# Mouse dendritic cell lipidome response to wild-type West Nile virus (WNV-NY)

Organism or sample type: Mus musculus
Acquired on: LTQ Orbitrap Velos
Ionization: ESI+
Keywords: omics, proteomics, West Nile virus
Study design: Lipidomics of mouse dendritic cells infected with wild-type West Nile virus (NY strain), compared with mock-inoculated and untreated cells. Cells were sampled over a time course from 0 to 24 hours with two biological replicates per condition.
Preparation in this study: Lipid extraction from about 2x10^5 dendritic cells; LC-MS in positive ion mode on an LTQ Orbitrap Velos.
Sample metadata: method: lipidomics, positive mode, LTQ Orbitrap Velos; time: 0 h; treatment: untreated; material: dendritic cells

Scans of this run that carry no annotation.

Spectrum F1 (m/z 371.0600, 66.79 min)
	116.9690=13%
	159.0163=3%
	195.0377=100%
	268.9520=8%
	310.9992=10%
	329.0100=14%
	353.0468=5%
	371.0571=8%

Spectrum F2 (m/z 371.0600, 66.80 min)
	129.0666=5%
	147.1173=4%
	195.0560=21%
	237.1018=2%
	241.1218=4%
	259.1966=11%
	268.9759=4%
	295.0270=10%
	299.3094=2%
	311.0628=9%
	329.0599=100%
	353.0970=20%
	355.1190=12%

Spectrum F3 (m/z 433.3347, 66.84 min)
	99.0813=21%
	127.1004=74%
	141.1189=79%
	148.9896=24%
	275.1173=100%
	279.2407=7%
	288.3458=9%
	289.1957=94%
	293.2297=31%
	307.2019=32%
	318.9098=6%
	320.9994=28%
	322.9818=21%
	333.4001=4%
	335.3509=4%
	345.3777=4%
	375.3126=5%
	377.1386=53%
	378.1142=4%
	405.3895=4%
	415.4872=61%
	416.4756=17%

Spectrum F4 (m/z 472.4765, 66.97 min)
	123.1116=9%
	219.0468=18%
	235.9880=11%
	241.0538=6%
	262.1179=6%
	311.2807=6%
	356.0381=14%
	363.7070=8%
	375.3577=7%
	386.1563=10%
	388.8593=9%
	395.3407=7%
	402.4604=8%
	412.3746=8%
	415.2419=18%
	427.3469=27%
	430.2120=11%
	436.5095=24%
	454.3510=100%
	455.3279=56%
	463.3668=9%
	463.9761=6%

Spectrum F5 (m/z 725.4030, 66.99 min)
	195.1524=2%
	325.2569=2%
	333.3194=28%
	340.0411=28%
	350.3997=5%
	351.3292=100%
	361.3663=9%
	362.2830=8%
	364.2385=32%
	365.3275=21%
	454.7274=2%
	473.3598=3%
	627.6400=4%
	666.6350=3%
	667.3881=3%
	682.6587=2%
	706.9994=12%
	707.8035=40%
	708.4189=47%
	709.4199=2%

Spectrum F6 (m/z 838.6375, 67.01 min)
	184.0510=100%
	184.9874=5%
	551.5790=3%
	565.6053=6%
	579.6122=2%
	653.6482=23%
	761.6135=29%
	773.6859=5%
	778.7268=3%
	779.7047=3%
	791.6232=55%
	803.6737=6%
	820.7794=7%
	821.7568=15%

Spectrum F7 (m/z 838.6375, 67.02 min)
	184.0244=100%
	184.8957=5%
	537.6045=2%
	551.6738=5%
	565.6328=4%
	579.5928=3%
	653.6144=19%
	761.5742=26%
	773.6036=3%
	778.7311=3%
	783.7048=3%
	791.7068=50%
	803.8162=5%
	819.9116=2%
	821.0001=7%
	821.8185=10%

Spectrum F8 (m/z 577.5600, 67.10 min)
	281.3133=5%
	282.3157=11%
	283.3082=18%
	284.2989=7%
	293.3147=16%
	294.3130=25%
	295.2913=34%
	296.2981=12%
	307.3509=6%
	309.3542=15%
	310.3248=5%
	311.3322=11%
	312.3183=10%
	313.3155=5%
	321.3544=5%
	327.3481=5%
	487.5457=11%
	505.5898=20%
	548.6133=4%
	559.6538=78%
	560.5922=100%
	561.3602=4%

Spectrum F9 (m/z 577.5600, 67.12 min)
	277.3365=3%
	281.3084=3%
	282.2754=12%
	283.2813=17%
	284.2654=9%
	293.2678=14%
	294.2539=24%
	295.2533=33%
	296.2550=11%
	307.3559=5%
	309.3265=14%
	310.2999=4%
	311.2878=11%
	312.3469=8%
	313.2776=5%
	321.2848=4%
	327.3195=6%
	487.5146=13%
	505.4793=27%
	548.6526=4%
	559.5746=83%
	560.5544=100%

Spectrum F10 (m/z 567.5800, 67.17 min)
	281.3508=52%
	282.3380=94%
	283.3244=57%
	284.3081=9%
	299.3371=16%
	300.3166=27%
	301.3372=13%
	309.3863=48%
	310.3706=100%
	311.3390=70%
	312.3271=11%
	327.3878=16%
	328.3803=30%
	329.3534=19%
	548.6989=4%
	549.6221=33%

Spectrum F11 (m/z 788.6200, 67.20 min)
	184.0334=100%
	185.0043=11%
	186.0415=3%
	342.3724=3%
	603.5839=2%
	732.3409=6%
	770.7482=4%

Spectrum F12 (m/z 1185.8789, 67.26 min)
	616.8137=75%
	687.5955=38%
	699.8684=72%
	753.3330=46%
	754.8953=60%
	769.7183=49%
	887.8939=49%
	893.5079=91%
	905.7148=44%
	973.6875=46%
	990.8247=36%
	1057.7800=95%
	1084.3217=45%
	1108.8833=38%
	1125.5474=59%
	1128.0780=49%
	1129.5258=47%
	1133.2324=41%
	1156.1488=100%
	1167.1589=48%
	1168.2012=37%
	1168.8750=60%

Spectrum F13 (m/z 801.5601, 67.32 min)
	184.0070=27%
	185.0005=10%
	203.1962=8%
	204.0989=2%
	219.1173=100%
	220.0990=46%
	390.3382=2%
	413.3910=3%
	560.1500=3%
	561.2540=2%
	617.2114=3%
	661.6963=10%
	663.6112=2%
	679.7096=3%
	728.3329=7%
	729.5764=10%
	749.4999=41%
	759.5496=18%
	767.5480=41%
	783.7974=14%
	784.9238=29%
	785.5979=31%

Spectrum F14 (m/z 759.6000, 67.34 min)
	116.9689=56%
	125.0010=3%
	134.9798=2%
	184.0747=80%
	185.0784=5%
	195.0375=100%
	314.3082=8%

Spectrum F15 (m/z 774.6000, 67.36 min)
	184.0268=100%
	184.9380=12%
	309.2482=2%
	390.3043=4%
	605.6113=7%
	633.6287=11%
	756.8568=2%

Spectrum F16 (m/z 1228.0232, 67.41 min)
	281.3176=8%
	327.2880=12%
	458.5083=7%
	485.0108=9%
	543.4221=5%
	565.6583=100%
	615.6396=10%
	630.2284=9%
	795.6088=7%
	839.8076=8%
	851.3688=7%
	999.5458=6%
	1010.6986=7%
	1096.0934=5%
	1121.1327=5%
	1129.8046=7%
	1163.2771=16%
	1164.1931=5%
	1171.7570=12%
	1175.6129=6%
	1191.0828=6%
	1210.3503=11%

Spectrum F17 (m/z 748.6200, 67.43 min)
	184.0309=100%
	185.0352=21%
	186.0052=8%
	364.2693=4%
	385.3052=2%
	607.6174=13%
	730.7568=3%

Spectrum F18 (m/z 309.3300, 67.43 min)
	308.2964=2%
	309.1894=1%
	309.2057=1%
	309.2385=1%
	309.2568=1%
	309.2717=1%
	309.3288=100%
	309.3867=1%

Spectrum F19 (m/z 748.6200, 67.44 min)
	184.0487=100%
	185.0073=23%
	186.0377=8%
	364.2812=4%
	385.3268=2%
	607.6444=12%
	621.4052=3%
	730.7495=3%

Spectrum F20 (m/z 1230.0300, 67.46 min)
	286.2695=37%
	309.7263=51%
	566.6063=100%
	639.3978=32%
	642.5934=33%
	745.5010=38%
	775.5909=30%
	783.5553=44%
	846.5546=59%
	942.6938=75%
	991.8853=51%
	1069.2675=32%
	1107.9896=29%
	1140.3630=41%
	1152.2307=30%
	1164.4580=34%
	1165.3988=71%
	1169.5676=32%
	1176.4937=40%
	1177.8927=36%
	1195.1259=48%
	1212.0796=39%

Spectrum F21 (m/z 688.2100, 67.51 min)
	149.0459=45%
	167.0567=17%
	221.0860=28%
	223.0823=23%
	225.0446=29%
	227.0411=25%
	239.0968=19%
	301.0615=19%
	343.0188=37%
	345.0156=17%
	355.0716=20%
	356.0738=22%
	357.0702=63%
	358.0700=23%
	359.0354=36%
	360.0308=28%
	361.0291=100%
	362.0284=48%
	363.0256=38%
	431.0895=36%
	432.0903=21%
	433.0881=27%

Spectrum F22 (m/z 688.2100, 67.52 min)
	221.0871=3%
	223.1516=3%
	283.0912=3%
	341.0302=5%
	342.0704=7%
	342.9991=17%
	344.0565=9%
	344.9466=9%
	355.1335=7%
	356.0537=6%
	357.0699=24%
	358.1549=11%
	359.1349=10%
	429.1131=18%
	430.1190=27%
	431.1137=98%
	432.0677=69%
	433.0786=100%
	447.1620=3%
	448.1802=3%
	670.9730=4%

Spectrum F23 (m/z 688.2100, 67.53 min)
	220.9885=2%
	223.1505=2%
	283.0556=2%
	341.0486=5%
	342.0255=5%
	343.0421=12%
	344.0372=8%
	344.9874=8%
	355.0693=5%
	356.0691=6%
	357.0847=20%
	358.1254=9%
	359.1511=10%
	429.1476=16%
	430.1481=25%
	431.1172=100%
	432.1463=56%
	433.0998=84%
	449.1826=3%
	655.2555=3%
	670.6178=4%
	671.2620=3%

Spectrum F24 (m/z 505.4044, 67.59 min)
	121.1198=6%
	135.1649=5%
	191.1487=6%
	249.2532=5%
	267.2196=5%
	281.2043=11%
	345.3665=7%
	369.1852=6%
	393.3396=7%
	421.3541=6%
	433.5149=9%
	445.3277=5%
	449.4192=8%
	450.1400=8%
	455.5197=35%
	459.5016=9%
	463.6931=6%
	469.4221=15%
	474.2856=11%
	475.2316=6%
	487.4853=100%
	488.4064=67%

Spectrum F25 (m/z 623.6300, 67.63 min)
	117.0110=47%
	165.0325=9%
	271.2070=7%
	272.2112=11%
	273.2141=8%
	279.1164=7%
	280.1202=8%
	323.1798=10%
	331.0880=10%
	335.1805=7%
	336.1828=13%
	337.1854=10%
	353.1903=22%
	361.0993=38%
	371.2021=9%
	387.1517=20%
	417.1622=100%
	434.1610=11%
	435.1626=11%
	510.1946=15%
	511.1953=28%
	567.2587=12%

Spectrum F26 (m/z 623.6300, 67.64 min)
	241.2465=2%
	242.1739=2%
	272.2652=3%
	273.1894=2%
	335.1628=4%
	336.1500=4%
	337.2564=4%
	361.0695=15%
	387.2440=2%
	417.1171=100%
	417.8160=5%
	434.2122=3%
	435.2016=4%
	510.2155=8%
	511.2050=14%
	565.5596=14%
	566.2949=13%
	567.2709=46%
	605.6205=3%

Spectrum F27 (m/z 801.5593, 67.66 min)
	184.0747=100%
	185.0781=11%
	219.1759=16%

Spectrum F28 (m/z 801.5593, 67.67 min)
	184.0065=13%
	203.1021=6%
	219.1228=100%
	560.3086=3%
	660.7101=2%
	728.3099=11%
	783.8922=11%
	784.5543=23%

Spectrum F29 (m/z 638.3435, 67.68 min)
	283.2652=27%
	311.2964=29%
	337.0261=5%
	338.0291=3%
	393.0896=11%
	394.0928=8%
	525.1840=8%
	526.1870=30%
	581.2456=16%
	582.2505=100%

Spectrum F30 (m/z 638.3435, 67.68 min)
	283.2707=9%
	311.2592=10%
	466.4992=2%
	526.3344=3%
	565.6302=4%
	581.2684=20%
	582.2875=100%
	583.2114=5%
	619.6492=2%
	620.8105=5%
	621.5082=30%

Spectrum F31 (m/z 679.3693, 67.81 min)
	157.0835=6%
	185.1201=7%
	198.9819=5%
	241.2449=5%
	283.1860=21%
	297.3488=8%
	309.3827=5%
	397.3462=5%
	423.4254=7%
	451.5227=100%
	507.5372=8%
	551.4979=4%
	607.6790=30%
	620.6423=7%
	621.6362=10%
	623.5404=10%
	643.6458=7%
	644.6396=5%
	660.8349=19%
	661.6166=69%
	662.5720=39%
	663.5688=6%

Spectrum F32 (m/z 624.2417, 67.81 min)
	117.0112=4%
	149.0461=66%
	150.0449=10%
	167.0568=28%
	168.0560=6%
	207.0337=4%
	221.0861=81%
	222.0866=37%
	225.0446=100%
	226.0450=40%
	227.0242=5%
	239.0969=56%
	240.0973=29%
	281.0530=12%
	282.0536=10%
	285.0122=4%
	295.1049=9%
	296.1064=8%
	299.0641=35%
	300.0645=28%
	355.0733=5%
	356.0730=5%

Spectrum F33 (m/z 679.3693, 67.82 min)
	184.1323=4%
	185.0943=3%
	211.0928=3%
	229.1100=4%
	283.1272=14%
	310.7789=3%
	343.3886=3%
	409.3905=4%
	451.5375=100%
	452.3329=4%
	507.3764=3%
	591.6649=3%
	603.4049=3%
	606.5995=3%
	607.5497=10%
	611.5882=4%
	620.5453=3%
	623.5050=4%
	633.7916=3%
	651.6603=3%
	661.5739=65%
	662.5247=24%

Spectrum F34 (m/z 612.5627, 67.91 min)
	149.0459=4%
	264.2704=100%
	285.0121=5%
	287.0090=3%
	301.0605=2%
	355.0715=3%
	357.0712=5%
	420.9969=3%
	443.1796=9%
	444.1834=21%
	499.2430=17%
	500.2462=62%
	556.3076=3%

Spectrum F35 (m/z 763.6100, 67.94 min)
	184.0504=100%
	185.0234=17%
	745.7854=4%

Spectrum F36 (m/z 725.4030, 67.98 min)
	333.3556=30%
	340.0824=19%
	351.3555=100%
	362.3316=3%
	364.3114=4%
	365.2893=5%
	440.4984=3%
	706.5338=6%
	708.2917=77%

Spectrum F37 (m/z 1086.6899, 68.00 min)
	957.6094=4%
	1012.6343=10%
	1013.6472=47%
	1069.0084=11%
	1069.7098=100%
	1070.4340=4%

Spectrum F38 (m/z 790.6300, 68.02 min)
	184.0272=100%
	184.9915=27%
	186.0206=9%
	605.5975=4%
	649.6763=3%

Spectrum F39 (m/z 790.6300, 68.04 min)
	183.9964=100%
	185.0074=26%
	185.9885=10%
	605.5246=5%
	649.5215=3%
	663.4833=3%
	734.4304=2%
	772.6735=2%
	773.5675=3%

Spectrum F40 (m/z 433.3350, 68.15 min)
	85.0924=44%
	99.1301=21%
	127.0404=59%
	141.0636=77%
	149.0761=25%
	208.9753=7%
	210.9796=5%
	215.0453=8%
	244.9946=5%
	275.0538=96%
	279.2212=16%
	289.1443=100%
	293.1924=25%
	307.1584=21%
	318.8349=5%
	320.9186=65%
	322.8712=36%
	335.3122=4%
	349.3294=5%
	377.0766=78%
	415.4576=49%
	416.2772=12%

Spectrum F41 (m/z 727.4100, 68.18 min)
	153.1095=2%
	181.1053=2%
	252.2150=2%
	333.3747=30%
	334.3714=19%
	335.3765=5%
	340.0980=13%
	341.0008=9%
	342.0140=14%
	351.4355=83%
	352.3771=33%
	353.4141=57%
	364.2904=4%
	368.4425=3%
	551.5170=2%
	669.6862=5%
	684.5806=4%
	707.7217=3%
	709.4652=42%
	710.4105=100%

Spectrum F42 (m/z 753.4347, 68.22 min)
	311.3298=5%
	340.0527=27%
	361.3811=36%
	362.2879=9%
	364.2623=23%
	365.3203=13%
	378.7419=11%
	379.3759=100%
	389.3911=7%
	390.2982=10%
	391.3066=6%
	392.2602=25%
	393.3044=21%
	480.4259=7%
	522.6408=5%
	536.6344=5%
	563.5598=5%
	612.6011=20%
	717.6396=8%
	734.8290=10%
	735.7308=48%
	736.5012=54%

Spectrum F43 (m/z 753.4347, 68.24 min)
	339.3569=3%
	340.0184=16%
	354.3800=3%
	362.3497=4%
	364.2739=12%
	365.3372=13%
	379.3428=100%
	390.4178=5%
	392.3929=8%
	393.3991=15%
	423.3373=4%
	466.5386=4%
	480.5193=5%
	493.5140=3%
	494.4976=4%
	507.7598=4%
	522.6133=5%
	612.7070=11%
	710.7268=5%
	734.9482=12%
	735.7314=31%
	736.5179=46%

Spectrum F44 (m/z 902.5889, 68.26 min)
	183.9704=9%
	380.3219=6%
	495.5576=11%
	544.6533=9%
	587.4338=6%
	589.6064=7%
	603.5032=65%
	618.5320=9%
	646.6847=10%
	709.1296=12%
	732.7777=7%
	744.4999=8%
	761.6226=6%
	824.9294=7%
	840.4977=7%
	842.7527=18%
	846.5630=41%
	858.0438=9%
	866.5415=14%
	867.7035=6%
	884.6798=100%
	885.7301=72%

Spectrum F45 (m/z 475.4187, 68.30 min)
	149.0245=100%
	184.0727=68%
	202.7994=57%
	214.8603=69%
	279.3198=54%
	303.9675=69%
	325.0586=53%
	386.8996=67%
	399.1697=67%

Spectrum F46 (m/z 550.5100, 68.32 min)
	270.3347=3%
	282.2533=3%
	283.2614=3%
	294.3051=3%
	295.2041=4%
	314.3081=3%
	350.3218=2%
	421.3768=5%
	442.4731=4%
	450.5199=2%
	460.4782=20%
	475.3275=3%
	476.5735=24%
	477.4742=66%
	478.5047=100%
	479.3647=2%
	495.5353=3%
	514.5966=3%
	532.5558=25%
	533.4225=22%

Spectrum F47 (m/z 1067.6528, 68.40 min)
	787.3380=7%
	843.4011=44%
	899.4644=68%
	955.5276=100%
	956.5272=3%
	1011.5896=27%
	1067.6564=3%

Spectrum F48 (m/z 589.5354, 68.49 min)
	263.2058=5%
	305.2796=44%
	306.3411=7%
	307.3426=30%
	308.3755=11%
	323.3878=28%
	324.2987=5%
	325.3714=9%
	327.3546=28%
	333.3225=11%
	339.3131=5%
	361.3780=4%
	421.3442=5%
	460.4752=9%
	517.5875=7%
	529.6289=11%
	531.6936=7%
	553.5681=20%
	561.4738=10%
	571.5625=100%
	572.5297=27%
	573.4601=7%

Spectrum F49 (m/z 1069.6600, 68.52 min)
	788.3408=3%
	789.3405=5%
	843.4067=3%
	844.4046=20%
	845.4071=34%
	899.4633=4%
	900.4661=29%
	901.4705=63%
	902.4711=2%
	955.5288=3%
	956.5303=30%
	957.5340=100%
	958.5290=4%
	1012.5981=6%
	1013.5959=31%
	1069.6632=4%

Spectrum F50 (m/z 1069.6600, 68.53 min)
	956.5834=8%
	957.5637=20%
	1011.7095=3%
	1012.8252=33%
	1013.6245=100%
	1014.6783=7%

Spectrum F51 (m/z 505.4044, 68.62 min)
	123.1014=6%
	125.1248=3%
	175.0963=3%
	235.1659=4%
	253.2488=3%
	263.1812=3%
	267.2152=3%
	281.2499=4%
	307.3141=4%
	347.4210=3%
	361.2751=4%
	407.3833=4%
	416.0085=4%
	433.5209=8%
	445.3896=7%
	447.2928=7%
	449.9150=6%
	456.3871=5%
	469.5402=18%
	474.2677=3%
	487.5396=100%
	488.3442=47%

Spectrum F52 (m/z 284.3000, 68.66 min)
	99.9438=2%
	143.0826=3%
	150.1398=4%
	153.1056=3%
	158.1292=14%
	164.1750=3%
	165.1755=3%
	170.1655=2%
	172.2102=2%
	178.1682=3%
	186.2101=3%
	199.1792=2%
	241.2836=2%
	249.2079=48%
	266.2211=38%
	267.2334=100%
	268.2065=3%
	284.3025=65%

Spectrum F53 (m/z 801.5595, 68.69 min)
	125.0002=2%
	184.0747=100%
	185.0784=14%
	186.0788=4%
	219.1759=14%
	660.6082=3%

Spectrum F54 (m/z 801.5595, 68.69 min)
	184.0895=8%
	203.1940=7%
	219.1233=100%
	560.2617=3%
	660.6437=15%
	728.3573=10%
	783.1355=5%
	784.3136=29%

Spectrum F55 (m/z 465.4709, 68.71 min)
	373.4251=5%
	375.4417=4%
	391.4302=15%
	393.4763=5%
	411.4779=100%

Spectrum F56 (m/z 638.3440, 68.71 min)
	283.2654=10%
	311.2968=8%
	337.0267=4%
	393.0893=8%
	394.0930=8%
	470.1241=2%
	525.1840=8%
	526.1871=24%
	581.2473=15%
	582.2504=100%

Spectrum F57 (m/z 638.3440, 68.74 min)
	283.1978=4%
	311.2849=4%
	526.2431=3%
	581.2609=17%
	582.2866=100%
	593.6461=10%
	619.6643=3%
	620.8037=7%
	621.4418=18%

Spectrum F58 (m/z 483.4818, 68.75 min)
	411.4177=24%
	423.4397=2%
	465.4850=100%
	466.4908=10%

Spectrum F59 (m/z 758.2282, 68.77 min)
	149.0461=56%
	167.0569=25%
	184.0749=31%
	221.0862=32%
	223.0657=4%
	225.0447=33%
	239.0970=25%
	281.0535=44%
	285.0122=12%
	295.1057=4%
	299.0643=100%
	326.9684=4%
	341.0206=28%
	344.9792=17%
	355.0729=44%
	359.0312=74%
	400.9877=3%
	415.0404=53%
	418.9987=3%
	429.0919=18%
	475.0074=8%
	503.1118=5%

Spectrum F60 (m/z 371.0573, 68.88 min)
	129.0071=2%
	147.0912=2%
	195.0324=24%
	259.2008=6%
	268.8933=3%
	287.0211=2%
	295.0085=8%
	311.0434=7%
	329.0255=100%
	329.7717=2%
	353.0491=16%
	355.1143=7%

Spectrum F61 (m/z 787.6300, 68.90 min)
	116.9690=42%
	125.0008=4%
	184.0749=100%
	185.0783=11%
	195.0378=71%
	675.2117=9%
	676.2183=2%
	711.2974=2%
	731.2733=10%
	732.2748=4%

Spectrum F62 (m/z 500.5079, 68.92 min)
	133.0923=8%
	205.1149=8%
	247.2939=7%
	275.3097=9%
	359.4008=10%
	376.0851=6%
	402.4354=7%
	404.3752=7%
	420.8849=7%
	423.4797=18%
	427.3635=7%
	437.4227=17%
	440.4083=10%
	444.3864=35%
	445.3909=10%
	454.9991=12%
	458.3251=6%
	480.3780=12%
	482.5187=100%
	483.3599=95%
	484.2961=10%
	492.0033=7%

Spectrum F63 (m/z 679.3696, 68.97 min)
	255.3217=14%
	256.2787=8%
	280.2575=7%
	325.2938=7%
	337.2993=7%
	353.3348=9%
	357.3372=8%
	373.2952=9%
	395.2690=11%
	421.9099=8%
	423.5099=14%
	437.4429=7%
	451.2970=12%
	465.3831=9%
	507.7787=13%
	519.3039=7%
	581.5231=12%
	607.5409=21%
	623.3420=40%
	637.5547=9%
	661.5602=100%
	662.6307=39%
